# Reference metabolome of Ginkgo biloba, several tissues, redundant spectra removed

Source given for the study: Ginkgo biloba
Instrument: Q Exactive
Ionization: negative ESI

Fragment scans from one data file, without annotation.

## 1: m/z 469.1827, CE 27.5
VERY STRONG (> 70 %): 271.1090
STRONG (30–70 %): 228.1040 229.0978
MEDIUM (10–30 %): 59.0124 61.9869 71.0124 89.0230 138.0184 213.0800 253.0980 256.0852
WEAK (≤ 10 %): 101.0231 119.0335 136.0755 139.0223 147.0313 173.0446 186.0914 231.1141 238.0740 241.0612 247.1087

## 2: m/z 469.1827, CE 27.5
VERY STRONG (> 70 %): 271.1090
STRONG (30–70 %): 228.1040 229.0978
MEDIUM (10–30 %): 59.0124 61.9869 71.0124 89.0230 138.0184 213.0800 253.0980 256.0852
WEAK (≤ 10 %): 101.0231 119.0335 136.0755 139.0223 147.0313 173.0446 186.0914 231.1141 238.0740 241.0612 247.1087

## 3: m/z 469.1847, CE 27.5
VERY STRONG (> 70 %): 469.1846
MEDIUM (10–30 %): 433.2080
WEAK (≤ 10 %): 59.0124 71.0123 87.0075 89.0231 96.9588 101.0233 109.0284 113.0233 115.0389 116.1087 119.0338 128.0343 143.0341 161.0443 173.0452 179.0551 209.1544 253.1459 271.1551 434.2128

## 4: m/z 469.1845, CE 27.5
VERY STRONG (> 70 %): 433.2077 469.1843
MEDIUM (10–30 %): 59.0124 115.0385 175.0242
WEAK (≤ 10 %): 71.0125 89.0229 101.0229 115.0022 173.0444 281.3471 377.7063 415.1972

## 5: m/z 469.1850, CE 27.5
VERY STRONG (> 70 %): 469.1839
STRONG (30–70 %): 433.2083
MEDIUM (10–30 %): 59.0125 115.0386 253.1461
WEAK (≤ 10 %): 71.0121 87.0075 89.0230 92.9417 101.0232 105.0182 108.9713 113.0230 115.0024 119.0336 123.0800 173.0450 175.0231 179.0549 191.1438 209.1545 271.1554

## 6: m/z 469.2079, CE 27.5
VERY STRONG (> 70 %): 59.0124
MEDIUM (10–30 %): 89.0230
WEAK (≤ 10 %): 61.9869 71.0124 85.0281 101.0230 113.0230 119.0337 161.0451 179.0553 353.1533

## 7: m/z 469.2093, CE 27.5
VERY STRONG (> 70 %): 59.0124
MEDIUM (10–30 %): 61.9869 409.1870
WEAK (≤ 10 %): 71.0124 72.9917 73.0280 83.0124 85.0281 89.0230 101.0231 113.0231 119.0336 161.0445 247.1349 351.1439 352.1494 353.1504 409.1394

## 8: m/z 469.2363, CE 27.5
VERY STRONG (> 70 %): 155.0339
STRONG (30–70 %): 93.0331 137.0232
MEDIUM (10–30 %): 111.0438 277.2172 433.2594
WEAK (≤ 10 %): 59.0123 61.9869 65.0381 71.0123 78.9576 81.0333 83.0488 96.0203 117.0331 119.0490 145.0285 152.9952 371.2228 385.2375 415.2486 434.2646

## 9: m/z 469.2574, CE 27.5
VERY STRONG (> 70 %): 387.2545
STRONG (30–70 %): 271.2069
MEDIUM (10–30 %): 119.0489 325.2537
WEAK (≤ 10 %): 61.9869 92.0255 106.0409 107.0489 108.0196 121.0281 133.0645 161.0962 257.1914 272.2104 275.2021 279.2327 326.2583 343.2643 388.2584 415.2482

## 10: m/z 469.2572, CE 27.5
VERY STRONG (> 70 %): 387.2543
STRONG (30–70 %): 257.1910
MEDIUM (10–30 %): 119.0489 231.1751 325.2537
WEAK (≤ 10 %): 106.0410 107.0491 121.0282 133.0647 175.1121 258.1945 323.2387 326.2575 343.2645 387.4561 388.2575 409.2331

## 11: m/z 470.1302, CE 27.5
VERY STRONG (> 70 %): 61.9869
WEAK (≤ 10 %): 72.9917 351.1469 352.1484 353.1506 354.1523

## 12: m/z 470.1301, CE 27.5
VERY STRONG (> 70 %): 61.9869
WEAK (≤ 10 %): 351.1454

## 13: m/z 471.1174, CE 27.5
VERY STRONG (> 70 %): 96.9587
WEAK (≤ 10 %): 78.9576 79.9559 96.9313 96.9825 309.0620

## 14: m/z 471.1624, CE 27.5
VERY STRONG (> 70 %): 201.0510
STRONG (30–70 %): 157.0608
MEDIUM (10–30 %): 72.0077 74.0233 101.0706 111.0552 145.0608 181.1226
WEAK (≤ 10 %): 58.0284 82.0283 84.0441 99.0803 124.0391 124.0516 127.0501 129.0657 138.0551 220.1341 303.1717 321.1811 365.1719 453.1521

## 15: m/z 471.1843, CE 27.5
VERY STRONG (> 70 %): 116.9272
STRONG (30–70 %): 471.1844
MEDIUM (10–30 %): 99.9244 453.1741
WEAK (≤ 10 %): 100.9324 115.9194 117.9274 201.9723 205.9680 218.9750 219.9826 232.9547 232.9905 245.9628 369.2431 396.1033 423.1631 427.1983 441.1758 454.1784 464.2511 467.1528

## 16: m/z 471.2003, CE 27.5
VERY STRONG (> 70 %): 59.0125 471.2023
MEDIUM (10–30 %): 61.9870 71.0125 85.0281 96.9591 101.0233 161.0458 359.7195
WEAK (≤ 10 %): 56.9416

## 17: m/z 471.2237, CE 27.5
VERY STRONG (> 70 %): 59.0124
MEDIUM (10–30 %): 89.0230
WEAK (≤ 10 %): 61.9869 71.0124 101.0230 111.0073 113.0231 119.0336 161.0442 179.0552

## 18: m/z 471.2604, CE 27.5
VERY STRONG (> 70 %): 249.1859
STRONG (30–70 %): 59.0124 263.2017
MEDIUM (10–30 %): 71.0124 73.0281 113.0232 145.0284 245.1911 273.1860 291.1966 415.2494 417.2650
WEAK (≤ 10 %): 85.0283 89.0231 101.0230 117.0333 119.0489 163.0394 227.1805 303.1975 321.2089 433.2602

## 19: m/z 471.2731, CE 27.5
VERY STRONG (> 70 %): 389.2700
STRONG (30–70 %): 327.2695
MEDIUM (10–30 %): 219.1386 345.2801
WEAK (≤ 10 %): 106.0412 119.0488 121.0282 177.0910 191.1435 203.1436 231.1757 233.1549 277.2174 328.2726 329.2843 343.2646 387.2553 390.2728 391.1497 409.1609 410.3067 435.1406

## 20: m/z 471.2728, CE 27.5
VERY STRONG (> 70 %): 389.2700
STRONG (30–70 %): 259.2067 277.2173 327.2694
MEDIUM (10–30 %): 275.2020 345.2801
WEAK (≤ 10 %): 106.0411 119.0487 121.0283 260.2103 328.2731 343.2633 390.2735

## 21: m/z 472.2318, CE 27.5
VERY STRONG (> 70 %): 387.2542
STRONG (30–70 %): 257.1910 325.2538
MEDIUM (10–30 %): 61.9869 78.9576 119.0489 231.1751 472.2304
WEAK (≤ 10 %): 59.0124 106.0413 107.0490 121.0282 133.0648 152.9946 245.1906 258.1941 323.2381 326.2567 343.2646 388.2571 389.2608 390.2654

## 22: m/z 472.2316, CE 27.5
VERY STRONG (> 70 %): 387.2543
STRONG (30–70 %): 343.2643
MEDIUM (10–30 %): 61.9869 217.1589 390.2733 472.2355
WEAK (≤ 10 %): 57.0331 99.0801 106.0410 113.0961 119.0489 121.0283 229.1598 231.1748 243.1749 245.1915 259.2068 328.2715 344.2687 346.2813 388.2576 389.2693

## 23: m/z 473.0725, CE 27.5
VERY STRONG (> 70 %): 95.0124 125.0231 166.9977
STRONG (30–70 %): 67.0174 109.0281 123.0075 137.0231 167.0341 189.0549 201.0549 217.0501 229.0499 367.0830 393.0556
MEDIUM (10–30 %): 96.9588 153.0183 227.0344 243.0296 245.0452 255.0305 285.0404 349.0705

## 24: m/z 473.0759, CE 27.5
VERY STRONG (> 70 %): 96.9587 152.0104 167.0340
STRONG (30–70 %): 108.0203
MEDIUM (10–30 %): 123.0439 473.0761
WEAK (≤ 10 %): 59.0124 79.9559 80.0253 96.9834 109.0287 111.0076 122.9745 152.0589 153.0176 168.0373 173.0456 177.0187 195.0654 201.0867 305.0337 311.1037

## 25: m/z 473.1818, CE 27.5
VERY STRONG (> 70 %): 59.0124
STRONG (30–70 %): 167.0340
WEAK (≤ 10 %): 108.0201 134.0360 135.0441 152.0105 166.0268 245.1190

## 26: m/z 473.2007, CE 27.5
VERY STRONG (> 70 %): 116.9272 473.2004
MEDIUM (10–30 %): 99.9243
WEAK (≤ 10 %): 115.9194 201.9727 205.9669 218.9471 218.9747 219.9832 245.9623 288.8169 329.2852 330.2868 381.9880 393.1633 411.1752 429.1813 429.2222 437.1573 443.1896 455.1921 462.2986

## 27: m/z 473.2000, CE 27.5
VERY STRONG (> 70 %): 116.9272
STRONG (30–70 %): 473.2002
MEDIUM (10–30 %): 99.9244
WEAK (≤ 10 %): 100.9321 115.9194 116.8932 117.9272 121.0282 201.9722 205.9670 218.9747 219.9831 237.9567 245.9627 343.2639 369.2439 371.2599 429.2116 443.1902 455.1909 462.2922 469.1679

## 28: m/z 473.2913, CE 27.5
VERY STRONG (> 70 %): 175.0392 473.2898
STRONG (30–70 %): 160.0155
MEDIUM (10–30 %): 133.0283 134.0362 297.2439
WEAK (≤ 10 %): 105.0332 132.0204 135.0441 137.0232 148.0519 161.0235 161.0599 176.0424 178.0260 179.0337 193.0497 205.1591 233.0819 343.1928 373.2755 441.2647

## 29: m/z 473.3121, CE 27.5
VERY STRONG (> 70 %): 279.2330
WEAK (≤ 10 %): 205.1592 280.2365 435.1400 437.1352 457.2527

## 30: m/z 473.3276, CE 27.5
VERY STRONG (> 70 %): 109.0646 429.3370 473.3296
STRONG (30–70 %): 357.3174
MEDIUM (10–30 %): 175.0393 205.1593 385.3480 411.3275 457.2514
WEAK (≤ 10 %): 57.0330 59.0124 69.0332 72.0626 107.0489 128.1392 134.0367 160.0155 181.0789 317.2866 355.3015 362.8969 430.3407

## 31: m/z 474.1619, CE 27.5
VERY STRONG (> 70 %): 72.9917 411.1664
MEDIUM (10–30 %): 61.9869 319.1552
WEAK (≤ 10 %): 59.0125 71.0123 99.0437 101.0234 111.0437 113.0231 125.0228 163.0757 207.0656 207.1022 217.9779 218.0947 225.0775 257.0085 275.1302 301.1463 337.1661 412.1689

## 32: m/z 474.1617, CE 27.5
VERY STRONG (> 70 %): 61.9869
STRONG (30–70 %): 72.9917 337.1661 411.1672
MEDIUM (10–30 %): 125.0231 293.1768 383.1344
WEAK (≤ 10 %): 59.0125 73.0281 85.0281 89.0230 96.9585 109.0279 113.0231 124.0155 139.0388 231.1749 257.1557 275.1656 319.1555 397.1684 439.1241

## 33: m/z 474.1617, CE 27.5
VERY STRONG (> 70 %): 61.9869 337.1660
STRONG (30–70 %): 72.9917 319.1552 411.1664
MEDIUM (10–30 %): 125.0231
WEAK (≤ 10 %): 59.0125 73.0280 113.0231 165.1277 177.1278 183.1387 193.1230 231.1745 235.1701 247.1702 257.1552 275.1655 291.1604 320.1572 338.1696 412.1693

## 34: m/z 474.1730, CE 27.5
VERY STRONG (> 70 %): 128.0341 345.1304 474.1732
MEDIUM (10–30 %): 88.0390 102.0547 124.0391 129.1021 146.0448
WEAK (≤ 10 %): 58.0285 84.0440 87.0550 100.0390 112.0390 113.0705 116.0706 141.0656 142.0499 160.0605 202.0715 245.1147 274.0931 346.1338

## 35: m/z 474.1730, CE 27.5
VERY STRONG (> 70 %): 128.0341 345.1305 474.1732
MEDIUM (10–30 %): 88.0390 102.0547 124.0391 129.1021 146.0447
WEAK (≤ 10 %): 58.0284 84.0441 87.0549 89.0231 98.0598 100.0390 116.0703 141.0658 142.0497 160.0603 202.0711 245.1137 274.0938 430.1839

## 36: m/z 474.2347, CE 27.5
VERY STRONG (> 70 %): 61.9869
WEAK (≤ 10 %): 277.2166 418.2688

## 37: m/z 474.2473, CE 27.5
VERY STRONG (> 70 %): 345.2800 389.2701
MEDIUM (10–30 %): 61.9869 280.2362
WEAK (≤ 10 %): 106.0414 108.0209 119.0491 121.0286 205.1587 206.1621 279.2323 327.2709 343.2647 346.2831 390.2731 392.1563 410.1628 412.1617 436.1429 438.1393 457.2501 458.2547

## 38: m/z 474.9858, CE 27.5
VERY STRONG (> 70 %): 96.9587 395.0292
STRONG (30–70 %): 241.0022
MEDIUM (10–30 %): 109.0282 153.0182
WEAK (≤ 10 %): 75.9709 79.9563 80.9635 96.9329 101.0231 123.0438 195.0290 242.0040 315.0727 380.8204 396.0338

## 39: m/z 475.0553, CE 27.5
VERY STRONG (> 70 %): 79.9559 96.9587
STRONG (30–70 %): 257.0820
MEDIUM (10–30 %): 95.9509 107.0489 213.0916
WEAK (≤ 10 %): 59.0124 71.0125 80.9637 85.0280 93.0331 106.0410 108.0204 141.9565 151.0391 152.0105 153.0181 167.0336 173.0448 191.0551 442.0572 475.0556

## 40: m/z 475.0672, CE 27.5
VERY STRONG (> 70 %): 365.0304 383.1351
STRONG (30–70 %): 125.0231 177.0184 201.0185 366.0379 439.1251
MEDIUM (10–30 %): 59.0124 72.9917 97.0280 109.0282 113.0231 293.0454 309.0403 321.0405 337.0356 339.0511 415.2338 475.0654
WEAK (≤ 10 %): 141.0180 161.0234 265.0500

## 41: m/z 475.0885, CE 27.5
VERY STRONG (> 70 %): 125.0231
STRONG (30–70 %): 169.0134
MEDIUM (10–30 %): 151.0027 305.0670
WEAK (≤ 10 %): 69.0331 81.0331 83.0123 95.0124 96.9586 97.0281 107.0126 109.0282 123.0074 126.0268 137.0233 139.0387 153.0181 165.0182 167.0341 179.0339 219.0660 321.0617

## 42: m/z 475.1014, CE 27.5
VERY STRONG (> 70 %): 113.0230 439.1248
STRONG (30–70 %): 59.0124 71.0124 72.9917 89.0229 149.0444 411.1299
MEDIUM (10–30 %): 85.0280 101.0231 125.0231 131.0337 141.0181 191.0554 383.1351 415.1611
WEAK (≤ 10 %): 57.0331 73.0280 97.0282 204.9985 283.1190 365.1242

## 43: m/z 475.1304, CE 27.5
VERY STRONG (> 70 %): 133.0130 133.0494
STRONG (30–70 %): 115.0023
MEDIUM (10–30 %): 71.0124
WEAK (≤ 10 %): 59.0124 72.9916 87.0073 87.0437 89.0229 132.0289 134.0164 134.0529 191.0552

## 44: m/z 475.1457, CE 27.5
VERY STRONG (> 70 %): 181.0498
STRONG (30–70 %): 166.0262
WEAK (≤ 10 %): 59.0124 71.0124 72.9917 89.0230 96.9588 99.0436 101.0230 113.0231 125.0231 138.0310 139.0391 165.0184 181.1104 182.0529 383.1339 439.1264

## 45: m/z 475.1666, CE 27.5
VERY STRONG (> 70 %): 133.0130 133.0494
STRONG (30–70 %): 115.0023
MEDIUM (10–30 %): 71.0124
WEAK (≤ 10 %): 59.0124 72.9916 87.0073 87.0436 88.0389 89.0229 131.0446 132.0293 132.9744 133.0934 175.0242 191.0550

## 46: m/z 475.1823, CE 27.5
VERY STRONG (> 70 %): 295.1187
MEDIUM (10–30 %): 59.0124 71.0124 85.0281 89.0230 95.0488 113.0595 135.0440 137.0594 163.0754
WEAK (≤ 10 %): 81.0331 87.0437 97.0280 97.0644 101.0231 113.0231 119.0336 123.0441 151.0755 233.1181 251.1290 475.1795

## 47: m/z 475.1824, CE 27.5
VERY STRONG (> 70 %): 295.1187
MEDIUM (10–30 %): 59.0124 71.0124 89.0230 96.9587 215.1072 231.1024 233.1180
WEAK (≤ 10 %): 85.0280 97.0645 101.0229 107.0488 113.0230 119.0337 121.0646 123.0439 123.0803 133.0648 147.0440 147.0801 151.0758 203.1070

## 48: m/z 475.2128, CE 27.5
VERY STRONG (> 70 %): 475.2108
WEAK (≤ 10 %): 185.0595 198.0681 213.0544 215.0705 241.1220 263.0701 290.0567 291.0667 331.1331 345.1489 347.1273 373.1426 375.1216 376.1331 389.1371 401.1760 417.1346 419.1841 445.2347 447.2164 460.1894

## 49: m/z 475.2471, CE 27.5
VERY STRONG (> 70 %): 277.2174
MEDIUM (10–30 %): 71.0124 101.0231 319.2285
WEAK (≤ 10 %): 59.0126 73.0281 75.0075 79.9562 89.0234 96.9592 113.0236 145.0282 152.9950 161.0449 253.2182 267.2348 278.2241 291.2336 295.2254 331.2285 349.2389 389.1308

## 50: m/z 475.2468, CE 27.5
VERY STRONG (> 70 %): 277.2178
STRONG (30–70 %): 117.0333 145.0289 291.2356 415.2527
MEDIUM (10–30 %): 60.8865 63.0496 68.0896 97.0196 100.1396 104.1376 138.8442 157.1397 285.3280

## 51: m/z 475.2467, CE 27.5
VERY STRONG (> 70 %): 277.2175
MEDIUM (10–30 %): 71.0124
WEAK (≤ 10 %): 59.0124 89.0230 101.0231 113.0231 119.0486 145.0281 278.2216 278.6917 291.2332 301.3457 319.2274 340.1636 357.1435 415.2487 466.1088 475.2453

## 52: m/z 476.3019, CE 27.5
VERY STRONG (> 70 %): 476.3019
STRONG (30–70 %): 145.0283
MEDIUM (10–30 %): 117.0332 119.0489 163.0390
WEAK (≤ 10 %): 118.0413 121.0282 123.0440 133.0280 134.0360 144.9829 146.0314 162.0312

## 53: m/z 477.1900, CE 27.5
VERY STRONG (> 70 %): 112.9867
MEDIUM (10–30 %): 61.9869 249.1857
WEAK (≤ 10 %): 59.0124 71.0123 72.9916 73.0282 78.9576 83.0124 87.0073 111.0075 113.0184 129.0181 145.0129 152.9946 154.9972 261.1860 279.2331 280.2367 333.2075 377.1965 417.2633

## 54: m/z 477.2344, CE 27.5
VERY STRONG (> 70 %): 59.0124 89.0230
STRONG (30–70 %): 71.0124 101.0230 119.0337
MEDIUM (10–30 %): 113.0231 179.0553
WEAK (≤ 10 %): 58.0045 72.9918 73.0279 83.0124 85.0280 87.0073 89.0023 95.0126 115.0387 131.0341 143.0339 149.0441 161.0445 237.1495 417.2128

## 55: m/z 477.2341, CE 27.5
VERY STRONG (> 70 %): 59.0124
STRONG (30–70 %): 71.0124 435.2236
MEDIUM (10–30 %): 61.9869 73.0280 85.0281 101.0230 113.0231 161.0445 289.1655 477.2279
WEAK (≤ 10 %): 72.9916 83.0123 87.0074 89.0229 99.0074 103.0387 143.0338 181.0861 271.0247 417.2505 436.2272

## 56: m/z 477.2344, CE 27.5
VERY STRONG (> 70 %): 59.0124 73.0281 101.0230
STRONG (30–70 %): 71.0124 477.2343
MEDIUM (10–30 %): 83.0124 89.0230 161.0445 193.1591
WEAK (≤ 10 %): 81.0332 85.0281 97.0281 99.0437 113.0231 115.0388 119.0338 131.0337 143.0337 149.0443 175.1486 237.1494 255.1604

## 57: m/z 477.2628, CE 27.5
VERY STRONG (> 70 %): 259.0974
STRONG (30–70 %): 231.1020 243.1032 275.0928 279.2331 477.2660
MEDIUM (10–30 %): 71.0123 125.0229 151.0024 159.0448 203.1071 217.0513 247.0973 383.1366
WEAK (≤ 10 %): 59.0123 72.0462 89.0231 107.0122 135.0440 189.0540 381.0101 459.2166

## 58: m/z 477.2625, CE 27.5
VERY STRONG (> 70 %): 395.2594
MEDIUM (10–30 %): 107.0489 351.2696
WEAK (≤ 10 %): 93.0334 106.0414 119.0489 121.0284 133.9892 175.1128 283.2664 300.0642 339.3930 346.6837 396.2627

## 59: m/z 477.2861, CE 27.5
VERY STRONG (> 70 %): 145.0284
STRONG (30–70 %): 477.2860
MEDIUM (10–30 %): 117.0333 331.2492
WEAK (≤ 10 %): 119.0489 127.1116 145.0728 146.0316 163.0390 313.2389

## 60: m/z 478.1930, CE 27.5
VERY STRONG (> 70 %): 61.9869
WEAK (≤ 10 %): 59.0124

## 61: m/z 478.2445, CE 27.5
VERY STRONG (> 70 %): 61.9869

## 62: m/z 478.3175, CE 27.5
VERY STRONG (> 70 %): 478.3175
STRONG (30–70 %): 119.0489 145.0284
MEDIUM (10–30 %): 117.0333 163.0391
WEAK (≤ 10 %): 59.0124 61.9870 118.0413 121.0282 123.0439 133.0282 134.0361 145.0742 146.0319 162.0312

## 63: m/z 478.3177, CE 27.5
VERY STRONG (> 70 %): 128.0705 200.0922 277.2173
STRONG (30–70 %): 478.3175
MEDIUM (10–30 %): 71.0124 71.0488 88.0390 126.0913 146.0815 218.1030 256.2362
WEAK (≤ 10 %): 59.0124 61.9869 72.0077 98.0232 100.0390 144.0292 255.2328 278.2204 330.0565 367.0234 442.1784
